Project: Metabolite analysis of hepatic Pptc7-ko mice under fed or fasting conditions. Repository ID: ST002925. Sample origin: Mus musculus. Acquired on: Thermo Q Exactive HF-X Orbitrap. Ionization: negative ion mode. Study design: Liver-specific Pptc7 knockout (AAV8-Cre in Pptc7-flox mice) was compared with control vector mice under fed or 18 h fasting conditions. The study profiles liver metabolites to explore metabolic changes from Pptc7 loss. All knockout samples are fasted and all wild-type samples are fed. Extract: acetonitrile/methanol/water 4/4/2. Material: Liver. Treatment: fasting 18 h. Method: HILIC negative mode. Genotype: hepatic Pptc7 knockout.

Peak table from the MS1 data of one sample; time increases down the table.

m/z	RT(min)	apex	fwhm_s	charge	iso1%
79.9563	0.53	3.2e6	2	-	-
367.2132	0.53	1.7e6	6	-	-
274.2833	0.53	1.7e6	3	-	-
222.0926	0.53	1.5e6	3	-	-
579.4398	0.53	1.1e6	2	-	-
247.1700	0.54	3.6e6	3	-	-
557.4569	0.54	3.6e6	2	-	-
337.2360	0.54	2.8e6	4	-	-
508.3092	0.54	2.2e6	2	-	-
374.9391	0.54	2.2e6	4	-	-
321.2434	0.54	1.9e6	3	-	-
559.4722	0.54	1.8e6	3	-	-
319.2273	0.54	1.7e6	4	-	-
372.1846	0.55	6.1e6	3	-	-
405.2280	0.55	5.6e6	3	-	-
152.9771	0.55	5.2e6	2	-	-
93.0335	0.55	4.6e6	5	-	-
395.2432	0.55	4.5e6	3	-	-
295.2275	0.55	4.1e6	3	-	-
299.2588	0.55	4.1e6	2	-	-
763.5373	0.55	2.7e6	2	-	-
459.2010	0.55	2.2e6	3	-	-
113.5422	0.55	2.1e6	2	-	-
653.3008	0.56	5.6e6	2	-	-
112.6270	0.56	3.9e6	2	-	-
98.9479	0.56	3.0e6	3	-	-
112.4319	0.56	2.7e6	2	-	-
123.9011	0.56	2.4e6	9	-	-
722.5045	0.56	1.6e6	3	-	-
212.0050	0.56	5.0e6	3	-	-
302.1430	0.56	3.5e6	2	-	-
213.9631	0.56	2.8e6	4	-	-
143.1068	0.56	1.6e6	2	-	-
241.1806	0.57	5.6e6	2	-	-
293.1762	0.57	5.2e6	2	-	-
271.2277	0.57	4.8e6	3	-	-
269.2119	0.57	4.5e6	4	-	-
239.1648	0.57	4.4e6	2	-	-
373.2594	0.57	4.3e6	2	-	-
541.2262	0.57	3.9e6	2	-	-
359.1863	0.57	3.0e6	2	-	-
507.3682	0.57	1.9e6	2	-	-
375.2749	0.57	1.7e6	2	-	-
267.1966	0.57	1.6e6	2	-	-
782.4972	0.57	1.5e6	2	-	-
293.2121	0.57	1.5e6	4	-	-
225.1491	0.57	1.4e6	3	-	-
601.2997	0.57	1.3e6	2	-	-
547.3273	0.58	3.9e6	2	1	38
270.2075	0.58	3.7e6	2	-	-
435.2023	0.58	3.4e6	2	-	-
405.2642	0.58	3.1e6	2	-	-
487.3063	0.58	2.5e6	2	-	-
471.3115	0.58	1.9e6	2	-	-
243.1023	0.58	1.8e6	2	-	-
473.3274	0.58	1.5e6	2	-	-
647.3437	0.58	1.5e6	2	-	-
411.1269	0.59	5.8e6	3	1	19
163.0603	0.59	4.8e6	2	-	-
235.9732	0.59	2.6e6	3	-	-
217.0025	0.59	2.5e6	4	-	-
434.2655	0.59	2.4e6	3	1	22
411.1929	0.59	2.4e6	4	-	-
392.1861	0.59	2.3e6	2	-	-
443.1830	0.59	1.9e6	2	-	-
186.1128	0.59	1.2e6	2	-	-
201.0249	0.60	1.4e6	3	-	-
128.0344	0.60	1.3e6	3	-	-
201.9176	0.60	1.0e6	5	-	-
257.2391	0.60	6.9e5	6	-	-
376.2510	0.60	6.1e5	2	-	-
488.2375	0.61	4.4e6	5	1	28
124.0006	0.61	3.2e6	3	-	-
101.0010	0.61	2.0e6	11	-	-
146.9074	0.61	9.7e5	3	-	-
166.9929	0.61	7.8e5	4	-	-
276.9916	0.61	7.4e5	8	-	-
156.9899	0.62	4.8e6	5	-	-
223.0195	0.62	3.7e6	6	-	-
73.0284	0.62	1.8e6	12	-	-
127.0003	0.62	1.0e6	4	-	-
305.0227	0.63	1.4e6	4	-	-
108.9951	0.63	1.0e6	6	-	-
116.9715	0.63	7.0e5	7	-	-
742.5388	0.64	4.3e6	5	1	36
82.9530	0.64	4.2e6	2	-	-
599.3201	0.64	3.9e6	4	1	29
810.5290	0.64	3.8e6	4	1	48
844.5109	0.64	3.1e6	4	1	47
736.4916	0.64	2.7e6	4	1	48
337.2358	0.64	2.4e6	4	-	-
760.4917	0.64	2.1e6	4	1	54
333.1107	0.64	2.0e6	4	1	20
186.9728	0.64	2.0e6	5	-	-
315.1743	0.64	1.9e6	6	1	20
712.4923	0.64	1.8e6	4	1	39
848.5418	0.64	1.3e6	4	1	50
856.5104	0.64	1.2e6	4	-	-
833.5177	0.64	1.2e6	4	-	-
782.4974	0.64	1.2e6	4	-	-
286.9505	0.64	1.2e6	6	-	-
103.9756	0.64	1.1e6	8	-	-
360.1298	0.64	1.1e6	5	-	-
808.5095	0.64	1.0e6	4	-	-
796.5110	0.64	9.0e5	3	1	37
283.1184	0.64	8.9e5	14	-	-
210.9311	0.64	8.1e5	14	-	-
375.2205	0.64	8.0e5	5	-	-
870.5263	0.64	6.3e5	2	-	-
209.0450	0.64	6.2e5	3	-	-
822.5248	0.64	6.1e5	5	-	-
169.0165	0.64	5.0e6	6	-	-
235.9532	0.64	3.0e6	9	-	-
857.5175	0.64	3.0e6	4	1	53
806.4978	0.64	2.6e6	5	-	-
208.9339	0.64	2.1e6	5	-	-
747.5183	0.64	2.1e6	4	-	-
246.9401	0.64	2.0e6	6	-	-
595.2894	0.64	1.6e6	4	-	-
820.5124	0.64	1.4e6	4	1	44
883.5330	0.64	1.3e6	5	1	53
571.2886	0.64	1.1e6	4	-	-
109.0285	0.64	9.3e5	2	-	-
313.9306	0.64	8.6e5	5	-	-
832.5114	0.64	8.1e5	4	-	-
377.2359	0.64	8.0e5	8	-	-
210.9620	0.64	7.3e5	8	-	-
365.2331	0.64	7.2e5	6	-	-
130.9562	0.64	7.2e5	14	-	-
112.6920	0.64	7.0e5	3	-	-
286.9117	0.64	6.7e5	6	-	-
356.1031	0.64	6.7e5	16	-	-
507.2723	0.64	6.3e5	4	-	-
871.5321	0.64	6.1e5	4	-	-
82.9531	0.66	4.4e6	3	-	-
437.2402	0.66	1.2e6	9	1	27
138.9519	0.66	1.0e6	4	-	-
723.4796	0.66	8.1e5	4	2	123
100.9325	0.67	6.0e6	4	-	-
248.1323	0.67	1.2e6	3	-	-
432.2210	0.67	1.2e6	4	-	-
112.6270	0.67	9.5e5	5	-	-
113.2795	0.67	9.4e5	5	-	-
358.9624	0.67	9.3e5	5	-	-
101.9328	0.67	8.0e5	9	-	-
330.9633	0.67	7.9e5	5	-	-
724.4845	0.67	7.8e5	4	-	-
112.3731	0.68	9.3e5	3	-	-
386.2370	0.68	8.3e5	4	-	-
275.1433	0.68	6.3e5	4	-	-
337.0385	0.69	1.5e6	5	-	-
362.2370	0.69	8.7e5	4	-	-
112.4319	0.69	6.1e5	4	-	-
130.9432	0.70	5.9e6	9	-	-
172.9400	0.70	1.2e6	4	-	-
134.8936	0.70	7.9e5	7	-	-
131.9433	0.70	7.5e5	9	-	-
360.2213	0.70	6.6e5	3	-	-
213.9632	0.70	4.9e6	4	1	9
332.1897	0.70	1.4e6	4	-	-
239.1263	0.70	7.3e5	3	-	-
355.0753	0.70	6.2e5	5	-	-
212.0051	0.71	4.3e6	5	-	-
354.1742	0.71	2.0e6	3	-	-
627.4994	0.71	1.9e6	3	-	-
115.9195	0.71	1.3e6	10	-	-
330.1746	0.71	1.2e6	4	-	-
294.1378	0.71	9.4e5	3	-	-
88.0393	0.71	9.2e5	18	-	-
356.1896	0.71	7.0e5	5	-	-
271.2277	0.72	2.1e6	4	1	18
143.1068	0.72	1.4e6	4	-	-
101.9218	0.72	7.9e5	3	-	-
344.1534	0.72	7.5e5	3	-	-
105.9191	0.73	4.6e6	2	-	-
103.9199	0.73	2.0e6	3	-	-
202.0537	0.73	1.8e6	3	-	-
202.0173	0.73	1.6e6	3	-	-
228.0005	0.73	1.3e6	3	-	-
512.8382	0.73	8.1e5	14	-	-
204.9806	0.73	7.8e5	2	-	-
107.9192	0.73	6.8e5	2	-	-
372.1846	0.73	6.7e5	3	-	-
736.5227	0.74	2.2e6	3	1	49
312.8983	0.74	2.0e6	17	1	17
304.1585	0.74	1.0e6	4	-	-
202.9849	0.74	8.8e5	3	-	-
173.9858	0.74	7.0e5	4	-	-
260.0232	0.75	3.1e6	3	-	-
353.0333	0.75	2.1e6	3	-	-
243.1961	0.75	1.7e6	4	-	-
252.0366	0.75	1.1e6	4	-	-
129.0912	0.75	8.5e5	4	-	-
273.9672	0.75	8.3e5	3	-	-
158.9516	0.76	1.0e6	4	-	-
96.0080	0.76	6.7e5	7	-	-
158.9410	0.77	1.2e6	3	-	-
194.9598	0.77	8.3e5	3	-	-
182.0451	0.77	2.3e6	4	-	-
435.2020	0.77	1.9e6	4	1	23
115.0754	0.77	1.2e6	7	-	-
316.1221	0.77	6.6e5	4	-	-
293.1756	0.78	2.5e6	4	1	20
494.2945	0.78	1.5e6	4	1	34
236.1050	0.78	9.9e5	3	-	-
221.1543	0.78	8.0e5	4	-	-
471.1150	0.78	7.2e5	3	-	-
140.9072	0.78	6.9e5	7	-	-
228.0696	0.78	6.7e5	3	-	-
173.9567	0.79	3.9e6	56	1	15
171.1018	0.79	2.3e6	14	1	10
127.0139	0.79	1.8e6	4	-	-
188.0380	0.79	1.5e6	4	-	-
817.5023	0.79	1.3e6	4	1	44
185.1176	0.79	1.2e6	28	-	-
215.1648	0.79	9.7e5	6	-	-
819.5176	0.79	9.3e5	4	-	-
294.9421	0.79	6.5e5	14	-	-
174.9539	0.80	2.8e6	52	-	-
85.0033	0.80	2.2e6	41	-	-
207.0116	0.80	1.2e6	3	-	-
155.9460	0.80	9.6e5	43	-	-
75.0077	0.80	6.6e5	20	-	-
232.9786	0.81	5.4e6	56	-	-
501.3223	0.81	5.2e6	4	1	35
84.9501	0.81	4.6e6	7	-	-
370.8685	0.81	3.2e6	18	1	29
248.9387	0.81	2.9e6	3	-	-
476.2473	0.81	1.5e6	4	1	32
91.0291	0.81	1.3e6	59	-	-
492.2787	0.81	1.3e6	4	1	28
102.0186	0.81	9.8e5	8	-	-
101.0234	0.81	8.7e5	7	-	-
430.8350	0.81	8.2e5	16	-	-
329.1539	0.81	7.2e5	3	-	-
287.9941	0.81	6.9e5	33	-	-
270.2074	0.82	4.8e6	5	1	16
474.2322	0.82	1.4e6	4	1	29
482.2943	0.82	1.3e6	5	1	24
257.9898	0.82	1.2e6	8	-	-
480.2789	0.82	7.5e5	5	-	-
180.0329	0.82	7.4e5	5	-	-
129.0547	0.84	2.6e6	8	-	-
771.5180	0.84	1.5e6	4	1	41
293.0634	0.84	1.1e6	6	-	-
137.0235	0.85	2.7e6	7	1	7
248.0054	0.85	1.3e6	3	-	-
769.5030	0.85	1.3e6	4	1	50
209.1541	0.85	6.8e5	11	-	-
773.5328	0.85	6.7e5	6	-	-
253.0174	0.85	2.2e6	3	-	-
295.2276	0.85	9.5e5	7	-	-
253.1442	0.85	8.5e5	17	-	-
142.9523	0.86	4.7e6	3	-	-
138.9397	0.86	4.0e6	3	-	-
157.9001	0.86	2.4e6	3	-	-
193.9498	0.86	1.7e6	3	-	-
139.9778	0.86	9.7e5	3	-	-
233.8968	0.86	8.5e5	3	-	-
236.0594	0.87	4.4e6	7	1	9
178.8797	0.87	4.2e6	7	-	-
180.8781	0.87	1.9e6	7	-	-
90.0009	0.89	2.1e6	5	-	-
311.0607	0.89	1.7e6	4	-	-
186.0513	0.89	1.6e6	4	-	-
154.0249	0.89	7.9e5	3	-	-
333.1851	0.90	2.4e6	9	1	20
314.0353	0.90	1.4e6	3	-	-
83.0240	0.90	7.1e5	12	-	-
393.0646	0.90	7.1e5	7	-	-
360.1961	0.91	5.4e6	9	1	21
349.9829	0.91	1.8e6	8	1	13
159.1018	0.91	1.4e6	25	-	-
188.0016	0.91	1.2e6	3	-	-
227.9824	0.91	8.6e5	7	-	-
206.9964	0.91	7.3e5	6	-	-
279.9952	0.91	6.1e5	3	-	-
305.1715	0.92	1.1e6	14	-	-
327.1534	0.92	9.4e5	14	-	-
341.1602	0.92	7.8e5	4	-	-
231.9432	0.93	8.6e5	5	-	-
244.8969	0.95	5.7e6	4	-	-
148.9057	0.95	3.3e6	19	-	-
217.8777	0.95	6.1e5	4	-	-
129.0547	0.95	3.8e6	5	-	-
333.1108	0.95	3.8e6	4	1	17
340.1399	0.95	2.5e6	3	1	19
296.8021	0.95	8.8e5	3	-	-
276.9427	0.95	7.9e5	45	-	-
254.9607	0.96	4.5e6	50	-	-
155.8732	0.96	1.2e6	19	-	-
339.0901	0.96	1.1e6	3	-	-
308.0113	0.96	1.0e6	3	-	-
336.9636	0.96	7.4e5	16	-	-
417.0678	0.96	7.2e5	4	-	-
405.2643	0.96	7.2e5	12	-	-
540.3178	0.96	6.8e5	4	-	-
343.1395	0.96	6.3e5	7	-	-
96.9590	0.97	4.3e6	6	-	-
241.1805	0.97	1.4e6	18	-	-
225.1491	0.97	1.2e6	16	-	-
213.0432	0.97	7.7e5	4	-	-
157.8711	0.97	6.5e5	19	-	-
239.1649	0.99	1.4e6	11	-	-
257.1755	0.99	1.4e6	16	1	19
256.1915	0.99	7.8e5	6	-	-
324.1789	1.00	3.3e6	15	1	20
283.1184	1.00	2.4e6	5	1	17
351.2183	1.00	1.9e6	37	-	-
455.1379	1.00	1.1e6	5	-	-
471.3113	1.00	1.1e6	6	1	42
243.1953	1.00	7.7e5	5	-	-
142.9566	1.00	7.5e5	7	-	-
264.1578	1.01	3.5e6	15	-	-
473.3270	1.01	1.6e6	5	-	-
217.0170	1.01	1.5e6	5	-	-
416.1411	1.01	1.3e6	10	1	23
222.0800	1.01	8.2e5	7	-	-
498.0899	1.01	6.9e5	10	-	-
228.1601	1.02	4.4e6	8	-	-
177.0396	1.02	3.2e6	4	-	-
205.0347	1.02	3.0e6	17	-	-
243.1022	1.02	2.0e6	10	1	19
213.1490	1.02	1.7e6	10	1	16
268.0308	1.02	1.2e6	14	-	-
255.1599	1.02	1.1e6	10	-	-
241.9313	1.02	8.0e5	6	-	-
173.1175	1.02	6.4e5	16	-	-
114.0186	1.03	1.4e6	5	-	-
236.1322	1.03	9.1e5	5	-	-
187.1332	1.04	1.1e6	8	-	-
215.1646	1.04	8.0e5	9	-	-
135.0442	1.04	4.5e6	14	-	-
149.0598	1.04	1.7e6	10	-	-
494.2580	1.04	9.5e5	11	-	-
137.0347	1.04	9.1e5	5	-	-
143.0704	1.04	6.8e5	40	-	-
232.9612	1.04	6.8e5	6	-	-
489.3219	1.05	1.9e6	9	1	38
349.2016	1.05	1.7e6	19	1	25
244.0281	1.05	8.6e5	5	-	-
244.8968	1.06	2.1e6	4	-	-
243.0440	1.06	1.4e6	9	-	-
189.0332	1.06	9.6e5	9	-	-
296.0819	1.06	8.7e5	4	-	-
288.0215	1.06	8.0e5	12	-	-
233.0120	1.06	7.5e5	3	-	-
356.1030	1.07	1.7e6	4	1	14
205.8665	1.07	7.4e5	18	-	-
87.0077	1.08	1.1e6	41	-	-
203.8683	1.08	8.6e5	20	-	-
125.8992	1.09	3.7e6	29	-	-
510.2528	1.09	1.7e6	11	-	-
80.9641	1.09	1.1e6	7	-	-
251.0153	1.09	9.7e5	6	-	-
153.9806	1.10	4.6e6	6	-	-
773.5337	1.10	2.0e6	4	1	50
359.1861	1.10	1.1e6	7	-	-
214.8321	1.10	8.6e5	18	-	-
745.5026	1.11	3.5e6	5	1	50
484.2662	1.11	8.6e5	5	-	-
132.8669	1.12	1.8e6	16	-	-
243.0873	1.12	6.5e5	8	-	-
130.9302	1.13	2.3e6	27	-	-
134.8641	1.13	1.3e6	15	-	-
103.9556	1.13	1.1e6	31	-	-
323.0857	1.13	1.6e6	8	-	-
164.0378	1.14	4.7e6	12	1	7
379.0267	1.14	2.2e6	8	1	17
742.5390	1.14	1.6e6	18	-	-
171.0113	1.14	1.2e6	9	-	-
132.9284	1.14	9.8e5	27	-	-
186.1128	1.14	9.7e5	20	-	-
200.1285	1.14	9.2e5	36	-	-
206.9592	1.14	8.8e5	29	-	-
125.0346	1.14	8.2e5	8	-	-
405.0889	1.14	8.2e5	8	-	-
500.2861	1.14	6.6e5	15	-	-
68.0131	1.15	1.3e6	59	-	-
284.0884	1.15	1.1e6	8	-	-
166.0501	1.15	8.6e5	12	-	-
145.0133	1.16	9.7e5	30	-	-
201.1126	1.16	6.3e5	26	-	-
248.0786	1.17	3.2e6	9	1	12
308.0998	1.17	2.2e6	8	1	15
149.9438	1.17	1.6e6	28	-	-
474.8535	1.17	1.5e6	40	-	-
311.0744	1.17	7.7e5	9	-	-
414.8868	1.18	1.8e6	55	-	-
396.9305	1.18	1.3e6	56	-	-
325.0441	1.18	6.6e5	6	-	-
209.0450	1.18	6.2e5	29	-	-
456.8429	1.19	8.7e5	55	1	30
147.9456	1.20	3.7e6	30	-	-
336.9094	1.20	1.7e6	57	1	18
167.9309	1.20	1.6e6	5	-	-
127.8963	1.20	1.3e6	26	-	-
212.8342	1.20	8.6e5	17	-	-
132.0737	1.21	6.2e5	26	-	-
115.0027	1.22	2.8e6	10	-	-
